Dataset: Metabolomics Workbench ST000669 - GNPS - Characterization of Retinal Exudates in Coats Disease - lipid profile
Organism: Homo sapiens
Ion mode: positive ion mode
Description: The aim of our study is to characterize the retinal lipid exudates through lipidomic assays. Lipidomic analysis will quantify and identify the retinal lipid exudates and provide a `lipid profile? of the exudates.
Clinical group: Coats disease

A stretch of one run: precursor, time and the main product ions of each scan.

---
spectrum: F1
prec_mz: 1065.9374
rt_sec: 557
mz: [149.023, 167.034, 261.150, 279.160, 360.353, 391.284, 408.311, 640.627, 658.631, 675.665, 1065.935]
RelativeIntensity: [17, 4, 4, 7, 5, 100, 3, 76, 3, 26, 28]

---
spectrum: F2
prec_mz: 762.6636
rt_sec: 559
mz: [184.074, 463.377, 465.394, 467.410, 489.391, 491.408, 517.424, 545.456, 547.472, 573.486, 575.502, 601.516, 680.619, 745.630]
RelativeIntensity: [88, 42, 81, 23, 33, 25, 20, 22, 12, 31, 24, 35, 100, 15]

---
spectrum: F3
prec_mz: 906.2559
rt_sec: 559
mz: [184.074, 207.033, 221.085, 281.051, 295.104, 341.018, 355.071, 415.039, 429.089, 503.107, 651.141, 870.724, 889.237, 906.257]
RelativeIntensity: [3, 1, 3, 4, 1, 4, 13, 1, 17, 2, 1, 1, 2, 100]

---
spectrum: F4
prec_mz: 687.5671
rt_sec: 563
mz: [135.117, 147.117, 161.133, 175.149, 243.212, 287.275, 301.216, 317.208, 318.213, 319.225, 369.352, 687.563]
RelativeIntensity: [1, 1, 1, 1, 1, 1, 2, 1, 2, 14, 28, 100]

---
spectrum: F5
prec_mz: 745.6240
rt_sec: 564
mz: [59.063, 88.114, 184.074, 369.355, 370.358, 604.550, 630.549, 686.554, 687.558, 745.616]
RelativeIntensity: [8, 17, 1, 1, 1, 1, 1, 1, 1, 100]

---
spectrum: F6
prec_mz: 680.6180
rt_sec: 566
mz: [135.117, 147.118, 161.133, 243.212, 277.216, 295.227, 369.351, 663.569, 680.618]
RelativeIntensity: [1, 1, 2, 1, 7, 17, 51, 18, 100]

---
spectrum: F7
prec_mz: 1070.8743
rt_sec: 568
mz: [277.217, 295.227, 369.352, 413.267, 663.455, 663.569, 680.604, 1052.887, 1070.866]
RelativeIntensity: [9, 46, 65, 6, 2, 100, 17, 3, 34]

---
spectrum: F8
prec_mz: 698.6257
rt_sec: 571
mz: [59.063, 88.111, 259.232, 312.225, 313.257, 367.335, 369.352, 370.355, 383.358, 425.390, 425.409, 638.158, 663.618, 698.620]
RelativeIntensity: [7, 5, 7, 5, 6, 6, 29, 13, 7, 7, 5, 7, 32, 100]

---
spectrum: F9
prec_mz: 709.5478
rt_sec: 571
mz: [147.119, 217.198, 295.230, 305.238, 341.209, 367.339, 368.343, 369.348, 370.351, 411.361, 674.584, 692.598, 692.653, 709.551]
RelativeIntensity: [1, 1, 1, 1, 12, 4, 3, 10, 14, 1, 10, 1, 1, 100]

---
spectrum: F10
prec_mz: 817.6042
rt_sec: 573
mz: [184.073, 185.077, 186.079, 548.459, 574.471, 687.576, 757.605, 759.577, 782.738, 800.675, 800.735, 815.083, 817.604]
RelativeIntensity: [50, 8, 2, 1, 1, 2, 1, 3, 1, 2, 2, 5, 100]

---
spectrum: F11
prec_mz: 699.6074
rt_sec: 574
mz: [161.135, 314.275, 331.270, 367.342, 369.351, 370.353, 425.402, 426.402, 579.528, 601.517, 639.161, 657.147, 657.183, 664.622]
RelativeIntensity: [11, 15, 20, 16, 100, 10, 11, 13, 35, 60, 25, 20, 13, 94]

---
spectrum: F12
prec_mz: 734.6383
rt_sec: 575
mz: [125.002, 135.115, 147.117, 161.133, 184.074, 331.260, 356.970, 367.334, 369.349, 616.170, 616.195, 627.259, 699.605, 734.638]
RelativeIntensity: [2, 2, 3, 2, 100, 4, 2, 14, 55, 5, 3, 2, 22, 3]

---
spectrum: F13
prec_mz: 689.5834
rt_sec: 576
mz: [135.115, 147.118, 161.131, 184.072, 205.158, 243.208, 287.274, 303.234, 321.240, 369.350, 370.356, 407.328, 654.644, 689.580]
RelativeIntensity: [1, 2, 2, 1, 4, 2, 1, 5, 17, 51, 2, 3, 1, 100]

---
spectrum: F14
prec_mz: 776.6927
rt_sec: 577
mz: [59.063, 88.114, 184.071, 236.233, 264.269, 369.333, 477.381, 479.406, 502.500, 520.489, 522.507, 575.483, 716.452, 758.731]
RelativeIntensity: [2, 24, 6, 2, 28, 3, 4, 4, 18, 4, 3, 2, 2, 100]

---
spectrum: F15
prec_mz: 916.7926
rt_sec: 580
mz: [571.470, 595.469, 597.484, 603.537, 605.549, 615.493, 617.512, 619.525, 643.524, 645.486, 649.517, 881.751, 899.711, 899.760]
RelativeIntensity: [67, 100, 56, 24, 23, 26, 69, 20, 20, 20, 31, 21, 70, 95]

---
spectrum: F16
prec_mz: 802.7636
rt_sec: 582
mz: [88.114, 184.073, 185.076, 262.252, 264.267, 481.418, 502.492, 518.480, 520.506, 522.501, 546.523, 575.513, 784.747, 802.763]
RelativeIntensity: [32, 100, 13, 13, 49, 18, 19, 32, 45, 12, 43, 12, 99, 39]

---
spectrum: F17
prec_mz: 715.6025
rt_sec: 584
mz: [135.115, 147.117, 215.178, 233.226, 243.211, 257.229, 329.243, 347.258, 369.351, 429.367, 445.208, 655.143, 697.576, 715.594]
RelativeIntensity: [2, 3, 2, 3, 6, 2, 2, 20, 47, 3, 2, 3, 2, 100]

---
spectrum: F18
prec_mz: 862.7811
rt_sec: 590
mz: [88.113, 184.074, 549.491, 551.495, 575.500, 577.495, 577.517, 589.482, 603.528, 761.582, 804.678, 845.708, 860.007, 862.771]
RelativeIntensity: [24, 1, 2, 2, 12, 2, 4, 1, 7, 2, 2, 2, 1, 100]

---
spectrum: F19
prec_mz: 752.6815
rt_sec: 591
mz: [88.113, 367.284, 369.352, 451.387, 453.394, 479.389, 479.413, 493.408, 495.443, 563.516, 717.681, 734.730, 735.635, 752.672]
RelativeIntensity: [22, 2, 5, 2, 10, 3, 5, 3, 4, 7, 8, 5, 8, 100]

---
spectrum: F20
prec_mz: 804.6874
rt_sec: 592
mz: [184.073, 264.268, 414.267, 507.441, 509.457, 522.522, 531.445, 545.461, 547.467, 573.481, 575.504, 786.768, 787.681, 804.685]
RelativeIntensity: [12, 3, 2, 3, 3, 7, 2, 2, 3, 2, 4, 12, 2, 100]

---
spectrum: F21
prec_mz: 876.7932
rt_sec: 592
mz: [102.129, 184.074, 208.041, 547.490, 575.512, 577.510, 601.533, 603.516, 789.618, 817.621, 858.804, 859.700, 859.745, 876.792]
RelativeIntensity: [33, 15, 3, 2, 5, 5, 4, 3, 31, 5, 2, 2, 5, 100]

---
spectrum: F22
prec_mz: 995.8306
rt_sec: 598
mz: [203.179, 269.226, 311.238, 363.287, 647.496, 648.505, 649.514, 650.519, 671.501, 672.503, 673.513, 674.519, 696.506, 978.762]
RelativeIntensity: [5, 5, 5, 7, 6, 11, 57, 100, 7, 18, 35, 71, 9, 45]

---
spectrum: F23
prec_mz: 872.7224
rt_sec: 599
mz: [572.470, 573.482, 574.489, 575.493, 576.505, 577.507, 597.482, 598.486, 599.494, 600.504, 601.508, 603.527, 837.716, 855.729]
RelativeIntensity: [15, 37, 84, 100, 37, 40, 8, 28, 46, 42, 53, 7, 10, 82]

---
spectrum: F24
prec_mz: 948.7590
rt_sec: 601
mz: [337.273, 599.497, 600.506, 601.507, 623.500, 624.504, 625.510, 626.519, 627.523, 649.515, 650.518, 651.522, 913.755, 931.762]
RelativeIntensity: [8, 9, 12, 16, 12, 37, 67, 100, 99, 10, 32, 42, 9, 94]

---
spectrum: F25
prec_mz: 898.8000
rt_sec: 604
mz: [574.490, 575.492, 576.505, 577.502, 598.490, 599.497, 600.505, 601.509, 602.520, 603.525, 626.521, 627.523, 863.735, 881.746]
RelativeIntensity: [14, 22, 16, 19, 30, 58, 83, 98, 33, 37, 13, 20, 11, 100]

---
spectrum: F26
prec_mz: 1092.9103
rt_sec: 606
mz: [88.115, 245.080, 407.260, 451.249, 479.246, 491.315, 535.304, 677.549, 703.529, 761.611, 787.586, 973.818, 1057.876, 1092.901]
RelativeIntensity: [5, 2, 3, 14, 3, 7, 3, 2, 12, 6, 17, 18, 11, 100]

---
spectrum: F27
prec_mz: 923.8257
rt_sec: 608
mz: [574.489, 575.501, 576.504, 599.501, 600.504, 601.516, 602.519, 623.501, 624.505, 625.516, 626.519, 650.518, 652.534, 906.756]
RelativeIntensity: [12, 11, 18, 19, 35, 58, 100, 17, 37, 34, 70, 16, 18, 95]

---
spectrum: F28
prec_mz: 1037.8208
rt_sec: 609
mz: [59.063, 575.502, 623.503, 625.488, 627.522, 649.522, 651.522, 653.536, 952.744, 955.741, 955.768, 977.708, 978.705, 1037.812]
RelativeIntensity: [4, 2, 3, 2, 10, 2, 13, 2, 3, 5, 2, 36, 8, 100]

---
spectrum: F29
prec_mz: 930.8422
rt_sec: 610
mz: [102.129, 337.268, 467.346, 573.487, 575.510, 599.500, 601.510, 603.518, 623.498, 625.513, 649.514, 898.705, 927.833, 930.839]
RelativeIntensity: [34, 1, 1, 2, 2, 2, 9, 2, 4, 4, 1, 1, 1, 100]

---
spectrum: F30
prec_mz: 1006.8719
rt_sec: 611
mz: [102.129, 1006.870]
RelativeIntensity: [34, 100]

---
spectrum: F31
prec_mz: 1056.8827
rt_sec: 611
mz: [60.084, 88.111, 102.129, 969.785, 1021.824, 1056.885]
RelativeIntensity: [1, 1, 22, 1, 1, 100]

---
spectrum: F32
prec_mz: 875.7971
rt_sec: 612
mz: [574.489, 575.495, 576.502, 577.507, 578.511, 579.517, 580.524, 599.505, 600.505, 601.508, 602.512, 603.524, 604.523, 858.746]
RelativeIntensity: [10, 33, 58, 100, 78, 9, 6, 5, 23, 68, 63, 16, 16, 69]

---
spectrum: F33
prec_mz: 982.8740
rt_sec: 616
mz: [60.084, 102.129, 965.734, 982.868]
RelativeIntensity: [1, 40, 1, 100]

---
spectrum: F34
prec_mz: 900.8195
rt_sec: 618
mz: [576.504, 577.510, 578.520, 579.523, 599.500, 600.504, 601.510, 602.521, 603.524, 605.536, 626.521, 627.523, 629.540, 883.761]
RelativeIntensity: [25, 42, 49, 47, 22, 62, 88, 72, 83, 14, 29, 41, 14, 100]

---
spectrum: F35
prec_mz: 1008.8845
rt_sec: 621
mz: [88.118, 102.129, 651.498, 651.528, 653.521, 675.539, 677.536, 679.558, 874.784, 991.776, 1008.883]
RelativeIntensity: [1, 34, 1, 2, 1, 1, 1, 1, 1, 1, 100]

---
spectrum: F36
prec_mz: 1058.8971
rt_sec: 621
mz: [60.083, 88.112, 102.128, 200.242, 228.268, 788.573, 788.617, 999.310, 1041.682, 1058.909]
RelativeIntensity: [1, 1, 26, 1, 1, 1, 5, 2, 1, 100]

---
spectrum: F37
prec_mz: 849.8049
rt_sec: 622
mz: [548.474, 549.486, 550.489, 551.501, 552.504, 575.501, 576.503, 577.514, 578.520, 603.533, 604.535, 832.740]
RelativeIntensity: [3, 27, 51, 26, 49, 51, 100, 15, 29, 7, 18, 5]

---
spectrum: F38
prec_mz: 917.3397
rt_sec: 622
mz: [611.877, 612.880, 613.888, 614.893, 917.336]
RelativeIntensity: [13, 98, 73, 7, 100]

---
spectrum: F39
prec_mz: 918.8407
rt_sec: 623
mz: [88.113, 612.882, 613.888, 614.892, 918.837]
RelativeIntensity: [5, 8, 100, 24, 18]

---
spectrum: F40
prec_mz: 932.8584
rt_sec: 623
mz: [102.128, 585.517, 586.523, 587.527, 609.518, 610.526, 611.528, 613.887, 648.498, 649.505, 674.511, 675.519, 915.772, 932.849]
RelativeIntensity: [42, 4, 5, 5, 2, 4, 6, 3, 6, 5, 2, 4, 5, 100]

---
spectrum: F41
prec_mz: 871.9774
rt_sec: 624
mz: [184.073, 537.491, 551.476, 551.507, 573.493, 574.480, 575.475, 575.503, 577.519, 599.505, 601.516, 603.524, 784.568, 854.745]
RelativeIntensity: [23, 16, 16, 46, 37, 12, 30, 79, 32, 100, 30, 14, 61, 13]

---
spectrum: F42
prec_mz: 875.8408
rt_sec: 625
mz: [263.237, 551.499, 552.503, 575.498, 576.501, 577.513, 578.516, 601.514, 602.516, 603.530, 604.533, 840.744, 858.755, 872.983]
RelativeIntensity: [4, 4, 7, 60, 89, 55, 84, 61, 100, 6, 14, 5, 26, 3]

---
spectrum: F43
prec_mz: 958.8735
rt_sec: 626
mz: [88.113, 102.128, 609.518, 611.535, 612.539, 613.541, 637.548, 674.519, 675.516, 941.781, 958.864]
RelativeIntensity: [1, 40, 1, 1, 1, 1, 2, 1, 1, 2, 100]

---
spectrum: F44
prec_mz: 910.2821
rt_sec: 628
mz: [562.513, 605.840, 606.844, 607.852, 608.864, 609.873, 610.872, 611.878, 612.882, 625.515, 891.780, 892.784, 905.734, 910.295]
RelativeIntensity: [2, 17, 25, 18, 17, 16, 13, 11, 9, 2, 2, 2, 17, 100]

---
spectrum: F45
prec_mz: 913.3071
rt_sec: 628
mz: [591.533, 592.535, 607.843, 608.854, 609.863, 610.869, 611.878, 612.880, 613.517, 613.885, 625.521, 894.858, 895.760, 913.314]
RelativeIntensity: [7, 2, 2, 26, 28, 25, 17, 9, 2, 4, 2, 4, 2, 100]

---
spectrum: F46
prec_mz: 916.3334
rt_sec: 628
mz: [610.868, 611.877, 612.883, 613.890, 614.893, 916.330]
RelativeIntensity: [4, 54, 48, 19, 2, 100]

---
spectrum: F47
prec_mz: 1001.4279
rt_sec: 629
mz: [102.129, 651.532, 652.534, 653.546, 654.550, 655.565, 656.566, 678.552, 679.565, 680.567, 700.536, 983.799, 984.802, 1001.429]
RelativeIntensity: [24, 58, 58, 26, 19, 52, 58, 14, 19, 21, 16, 20, 67, 100]

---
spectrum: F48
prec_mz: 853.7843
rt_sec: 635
mz: [550.476, 550.495, 551.497, 552.502, 553.507, 554.509, 577.515, 578.517, 579.520, 580.523, 607.554, 695.564, 836.757, 853.787]
RelativeIntensity: [1, 1, 5, 10, 17, 13, 6, 14, 33, 26, 1, 1, 1, 100]

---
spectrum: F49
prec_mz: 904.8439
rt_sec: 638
mz: [577.512, 578.519, 579.526, 580.535, 601.516, 602.520, 603.527, 604.535, 605.539, 606.552, 607.553, 630.550, 631.553, 887.792]
RelativeIntensity: [4, 5, 6, 3, 7, 26, 52, 87, 100, 21, 25, 7, 11, 15]

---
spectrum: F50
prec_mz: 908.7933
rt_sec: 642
mz: [311.236, 339.287, 561.516, 563.536, 587.534, 609.519, 611.533, 623.499, 625.515, 635.537, 649.513, 651.530, 891.771, 905.869]
RelativeIntensity: [6, 8, 14, 94, 20, 18, 11, 44, 95, 8, 12, 100, 36, 5]

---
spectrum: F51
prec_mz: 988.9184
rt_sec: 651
mz: [102.129, 611.531, 613.552, 637.558, 639.566, 641.582, 643.600, 665.578, 667.595, 691.603, 701.538, 703.565, 705.576, 971.832]
RelativeIntensity: [36, 14, 6, 5, 100, 38, 25, 7, 35, 5, 5, 16, 16, 91]

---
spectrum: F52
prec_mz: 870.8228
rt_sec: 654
mz: [184.072, 580.496, 580.531, 581.537, 582.541, 583.541, 599.492, 750.566, 870.818]
RelativeIntensity: [2, 1, 8, 26, 42, 21, 1, 2, 100]

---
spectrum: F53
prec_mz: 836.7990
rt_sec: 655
mz: [537.521, 551.488, 563.535, 565.550, 577.516, 819.775, 836.797]
RelativeIntensity: [28, 6, 100, 5, 8, 15, 47]

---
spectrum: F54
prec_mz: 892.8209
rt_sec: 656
mz: [565.516, 575.381, 577.515, 578.509, 579.539, 591.532, 593.547, 605.546, 607.555, 619.562, 827.655, 857.709, 875.710, 892.824]
RelativeIntensity: [2, 2, 6, 1, 2, 24, 23, 20, 2, 11, 1, 1, 1, 100]

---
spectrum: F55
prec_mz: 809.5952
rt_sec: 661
mz: [147.115, 184.071, 321.208, 339.220, 369.350, 381.229, 552.498, 749.572, 750.567, 767.583, 809.589]
RelativeIntensity: [2, 4, 11, 4, 36, 15, 2, 100, 4, 6, 37]

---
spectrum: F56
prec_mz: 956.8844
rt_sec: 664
mz: [599.500, 601.518, 603.531, 605.548, 607.565, 627.529, 629.547, 633.576, 635.596, 655.563, 657.578, 659.592, 683.592, 939.829]
RelativeIntensity: [19, 43, 21, 30, 20, 40, 32, 72, 22, 92, 99, 55, 43, 100]

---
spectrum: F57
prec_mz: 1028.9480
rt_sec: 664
mz: [88.113, 184.078, 634.935, 635.929, 683.619, 705.614, 707.618, 946.813, 1011.873, 1025.680, 1028.945]
RelativeIntensity: [11, 1, 2, 3, 2, 2, 1, 1, 1, 1, 100]

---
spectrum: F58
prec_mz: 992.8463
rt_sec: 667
mz: [625.516, 643.594, 645.611, 646.619, 647.622, 651.527, 653.544, 669.612, 671.570, 693.611, 695.575, 695.626, 719.628, 975.861]
RelativeIntensity: [5, 82, 13, 13, 13, 11, 8, 17, 59, 29, 12, 29, 8, 100]

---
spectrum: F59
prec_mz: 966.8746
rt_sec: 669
mz: [589.553, 617.580, 619.597, 639.566, 641.590, 643.597, 645.613, 667.596, 669.614, 679.559, 693.613, 695.628, 949.846, 966.876]
RelativeIntensity: [2, 27, 10, 3, 3, 3, 24, 9, 7, 2, 12, 3, 39, 100]

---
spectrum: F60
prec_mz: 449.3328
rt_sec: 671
mz: [59.062, 102.133, 449.338]
RelativeIntensity: [84, 3, 100]

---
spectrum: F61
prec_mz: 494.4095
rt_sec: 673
mz: [60.084, 88.115, 102.129, 103.132, 104.134, 365.188, 477.320, 494.416]
RelativeIntensity: [5, 13, 100, 43, 13, 10, 4, 65]

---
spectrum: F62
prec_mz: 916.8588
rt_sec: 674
mz: [563.535, 565.550, 575.501, 577.513, 589.551, 591.566, 593.584, 617.581, 619.600, 643.598, 645.616, 671.630, 899.837, 916.858]
RelativeIntensity: [6, 4, 6, 3, 3, 3, 4, 28, 32, 71, 15, 4, 24, 100]

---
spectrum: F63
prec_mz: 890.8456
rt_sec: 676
mz: [563.537, 565.533, 577.499, 589.548, 591.534, 591.567, 593.582, 603.530, 605.533, 617.581, 619.590, 645.610, 873.811, 890.842]
RelativeIntensity: [13, 4, 4, 13, 10, 40, 18, 9, 9, 88, 21, 13, 24, 100]

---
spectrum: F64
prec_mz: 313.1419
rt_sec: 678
mz: [91.055, 105.030, 149.021, 205.075, 205.087]
RelativeIntensity: [78, 5, 100, 10, 40]

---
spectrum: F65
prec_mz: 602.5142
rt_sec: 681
mz: [88.113, 212.112, 212.141]
RelativeIntensity: [100, 8, 16]

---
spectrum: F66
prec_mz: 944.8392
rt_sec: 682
mz: [367.335, 369.349, 594.583, 621.562, 623.570, 645.611, 647.575, 670.611, 671.623, 673.591, 673.635, 927.816, 927.863, 944.841]
RelativeIntensity: [3, 3, 4, 6, 46, 15, 41, 5, 11, 3, 3, 3, 5, 100]

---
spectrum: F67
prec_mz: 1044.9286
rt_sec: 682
mz: [675.531, 677.545, 695.626, 697.638, 698.646, 699.659, 719.628, 721.643, 723.659, 1027.896]
RelativeIntensity: [20, 22, 93, 28, 5, 45, 7, 15, 100, 95]

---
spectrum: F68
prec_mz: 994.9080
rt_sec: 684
mz: [625.515, 627.528, 645.615, 647.631, 651.530, 671.579, 671.628, 673.644, 695.630, 697.646, 721.641, 723.657, 977.882, 994.903]
RelativeIntensity: [5, 3, 25, 11, 2, 6, 3, 28, 18, 10, 12, 2, 35, 100]

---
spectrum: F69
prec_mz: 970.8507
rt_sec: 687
mz: [601.513, 603.530, 645.615, 647.579, 647.624, 648.637, 649.588, 671.577, 671.624, 673.645, 696.630, 697.643, 699.657, 953.875]
RelativeIntensity: [17, 8, 11, 8, 6, 10, 52, 85, 100, 83, 5, 32, 5, 57]

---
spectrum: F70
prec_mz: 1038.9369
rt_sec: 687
mz: [315.267, 625.514, 627.533, 653.545, 655.560, 689.639, 713.632, 715.656, 737.641, 739.652, 741.670, 1003.892, 1021.904, 1038.931]
RelativeIntensity: [1, 1, 2, 8, 2, 12, 1, 3, 2, 7, 2, 1, 13, 100]

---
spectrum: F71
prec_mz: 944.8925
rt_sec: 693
mz: [575.500, 577.517, 601.516, 603.530, 619.597, 621.613, 623.571, 645.615, 647.629, 671.568, 671.629, 673.644, 927.868, 944.889]
RelativeIntensity: [7, 4, 7, 3, 2, 16, 5, 29, 43, 6, 77, 8, 20, 100]

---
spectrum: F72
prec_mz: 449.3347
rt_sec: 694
mz: [59.063, 149.019]
RelativeIntensity: [100, 5]

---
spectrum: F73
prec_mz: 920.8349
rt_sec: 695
mz: [201.162, 367.340, 369.347, 621.559, 621.600, 623.572, 646.615, 647.574, 649.583, 835.635, 903.847, 920.837]
RelativeIntensity: [2, 2, 3, 10, 2, 76, 3, 57, 11, 2, 5, 100]

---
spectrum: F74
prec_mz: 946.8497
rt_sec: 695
mz: [367.336, 369.347, 577.514, 623.573, 647.569, 647.623, 648.638, 649.590, 672.626, 673.596, 673.637, 929.850, 929.878, 946.854]
RelativeIntensity: [2, 2, 1, 26, 47, 4, 4, 63, 7, 7, 10, 2, 3, 100]

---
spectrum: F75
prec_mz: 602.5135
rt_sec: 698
mz: [88.113, 212.114, 483.345, 525.198, 525.227, 602.514]
RelativeIntensity: [58, 15, 2, 3, 9, 100]

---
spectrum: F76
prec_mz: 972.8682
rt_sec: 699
mz: [603.530, 623.573, 645.607, 647.577, 647.627, 649.589, 651.603, 673.579, 673.641, 675.642, 698.652, 699.608, 699.658, 955.890]
RelativeIntensity: [15, 17, 5, 5, 6, 37, 17, 23, 100, 6, 6, 20, 24, 22]

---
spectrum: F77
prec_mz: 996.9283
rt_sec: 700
mz: [627.530, 629.554, 647.631, 653.546, 671.572, 673.592, 673.645, 675.659, 697.644, 699.609, 699.660, 723.658, 979.896, 996.922]
RelativeIntensity: [5, 2, 35, 4, 3, 2, 5, 7, 18, 2, 5, 25, 33, 100]

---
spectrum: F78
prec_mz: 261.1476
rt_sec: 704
mz: [98.978, 99.980, 140.003, 140.968, 141.006, 142.026, 157.020, 158.993, 159.038, 160.002, 201.022, 201.067, 220.020, 244.127]
RelativeIntensity: [100, 22, 12, 12, 14, 20, 14, 33, 13, 10, 27, 19, 10, 11]

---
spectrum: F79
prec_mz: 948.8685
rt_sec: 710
mz: [623.576, 648.637, 649.586, 651.603, 674.647, 675.644, 948.868]
RelativeIntensity: [3, 3, 100, 12, 7, 9, 91]

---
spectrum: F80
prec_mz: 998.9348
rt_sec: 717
mz: [627.532, 629.548, 647.631, 649.645, 655.560, 673.641, 675.662, 697.645, 699.607, 699.659, 701.676, 725.676, 981.913, 998.933]
RelativeIntensity: [6, 2, 2, 30, 2, 2, 7, 3, 10, 11, 3, 30, 28, 100]

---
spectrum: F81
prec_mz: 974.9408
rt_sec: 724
mz: [577.519, 603.532, 605.545, 647.630, 649.589, 649.646, 651.601, 673.646, 675.659, 677.677, 701.678, 957.912, 974.938]
RelativeIntensity: [2, 13, 4, 10, 4, 10, 2, 9, 100, 5, 54, 13, 100]

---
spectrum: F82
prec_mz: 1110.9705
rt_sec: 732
mz: [295.226, 369.350, 429.372, 663.568, 1075.932, 1093.943, 1110.970]
RelativeIntensity: [2, 27, 32, 9, 37, 93, 100]

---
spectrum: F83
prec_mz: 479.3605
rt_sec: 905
mz: [88.113, 89.116]
RelativeIntensity: [100, 23]

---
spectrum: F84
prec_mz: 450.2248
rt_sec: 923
mz: [59.063, 60.066, 88.114, 98.984, 155.070, 173.079, 208.951, 210.951, 217.108, 320.919, 322.915, 389.176, 432.885, 433.205]
RelativeIntensity: [52, 6, 3, 2, 19, 5, 3, 3, 5, 4, 3, 5, 24, 100]

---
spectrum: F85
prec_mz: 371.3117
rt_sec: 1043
mz: [59.063, 88.114, 101.058, 102.128, 111.045, 129.055, 147.067, 233.065, 241.181, 267.002, 268.264, 354.190, 354.220, 371.314]
RelativeIntensity: [100, 19, 6, 5, 9, 43, 13, 4, 6, 6, 13, 7, 9, 32]
